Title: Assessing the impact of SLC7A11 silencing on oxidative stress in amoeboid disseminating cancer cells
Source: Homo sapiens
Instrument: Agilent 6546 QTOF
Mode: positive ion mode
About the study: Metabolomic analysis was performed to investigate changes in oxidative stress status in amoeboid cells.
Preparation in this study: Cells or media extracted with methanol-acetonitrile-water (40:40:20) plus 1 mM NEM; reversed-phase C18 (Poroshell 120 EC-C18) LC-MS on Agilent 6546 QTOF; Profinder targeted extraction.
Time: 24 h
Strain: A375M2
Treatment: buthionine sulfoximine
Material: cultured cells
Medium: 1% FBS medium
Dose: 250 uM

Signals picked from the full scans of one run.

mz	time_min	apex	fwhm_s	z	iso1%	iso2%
547.329	10.21	2.3e4	5	-	-	-
565.279	10.21	1.8e4	6	1	33	-
847.446	10.21	1.6e4	9	1	45	20
201.067	10.21	1.2e4	4	-	-	-
435.218	10.21	1.2e4	8	2	49	-
533.304	10.21	1.1e4	4	-	-	-
247.073	10.21	1.1e4	5	-	-	-
474.304	10.21	1.0e4	4	-	-	-
245.057	10.21	1.0e4	5	-	-	-
199.052	10.21	9.2e3	5	-	-	-
199.070	10.21	8.9e3	6	-	-	-
534.309	10.21	8.9e3	4	-	-	-
529.071	10.21	8.2e3	5	-	-	-
637.298	10.21	7.9e3	4	-	-	-
296.150	10.21	6.8e3	5	-	-	-
585.285	10.23	3.7e4	5	1	29	-
355.128	10.23	3.1e4	5	-	-	-
705.033	10.23	7.3e3	4	-	-	-
202.106	10.23	6.8e3	4	-	-	-
453.340	10.25	3.1e4	5	1	25	-
489.014	10.25	2.6e4	5	-	-	-
227.101	10.25	2.3e4	6	-	-	-
230.112	10.25	1.3e4	5	-	-	-
313.052	10.25	1.3e4	5	-	-	-
420.185	10.25	1.2e4	5	-	-	-
510.994	10.25	1.2e4	5	-	-	-
199.106	10.25	1.2e4	5	-	-	-
247.109	10.25	1.2e4	5	-	-	-
139.085	10.25	9.4e3	5	-	-	-
475.026	10.25	9.4e3	5	-	-	-
664.975	10.25	9.1e3	5	-	-	-
719.464	10.25	6.5e3	4	-	-	-
202.052	10.25	6.4e3	4	-	-	-
153.065	10.25	6.1e3	5	-	-	-
348.172	10.25	6.1e3	8	-	-	-
338.160	10.26	4.1e4	5	2	30	-
891.471	10.26	2.2e4	9	1	40	15
669.304	10.26	1.4e4	6	1	43	-
457.230	10.26	1.3e4	6	2	68	-
673.357	10.26	1.2e4	8	1	30	-
